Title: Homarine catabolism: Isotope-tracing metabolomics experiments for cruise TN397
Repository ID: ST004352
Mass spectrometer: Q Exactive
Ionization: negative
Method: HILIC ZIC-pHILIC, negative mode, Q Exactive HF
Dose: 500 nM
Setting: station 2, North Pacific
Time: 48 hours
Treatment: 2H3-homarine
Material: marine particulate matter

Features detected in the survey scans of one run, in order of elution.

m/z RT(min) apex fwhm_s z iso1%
187.0619 15.17 7.2e4 7 - -
134.0715 15.17 6.9e4 16 - -
140.0456 15.17 6.7e4 16 - -
138.0300 15.17 6.7e4 7 - -
173.0825 15.17 6.6e4 14 - -
139.0504 15.17 6.5e4 7 - -
161.0461 15.17 6.5e4 16 - -
104.0243 15.17 6.4e4 11 - -
100.0029 15.17 5.8e4 19 - -
166.0616 15.17 5.4e4 9 - -
135.0554 15.17 5.2e4 23 - -
94.0399 15.17 5.2e4 8 - -
159.0669 15.18 1.8e5 7 - -
192.0226 15.18 9.3e4 15 - -
116.0244 15.18 8.0e4 9 - -
198.0781 15.18 7.5e4 5 - -
173.0461 15.18 6.3e4 23 - -
123.0189 15.18 6.3e4 27 - -
133.0398 15.18 5.9e4 7 - -
161.0825 15.18 5.4e4 15 - -
79.0290 15.18 5.3e4 13 - -
61.0175 15.20 4.4e5 5 - -
111.0077 15.20 1.4e5 18 - -
133.0133 15.20 1.2e5 32 - -
215.0095 15.20 5.0e4 72 - -
128.9670 15.25 1.1e5 17 - -
122.0348 15.26 2.1e5 4 - -
73.0157 15.26 7.6e4 9 - -
61.0055 15.28 8.0e4 13 - -
165.0399 15.30 7.0e4 29 - -
93.0002 15.30 5.7e4 38 - -
61.0269 15.39 8.9e4 24 - -
96.0556 15.46 1.0e5 25 - -
119.0604 15.46 5.5e4 22 - -
117.0910 15.49 6.2e4 35 - -
129.0184 15.49 5.7e4 35 - -
92.0242 15.50 5.9e5 6 - -
68.0129 15.50 5.8e5 5 - -
82.0399 15.50 5.6e5 37 - -
136.0507 15.50 4.6e5 4 - -
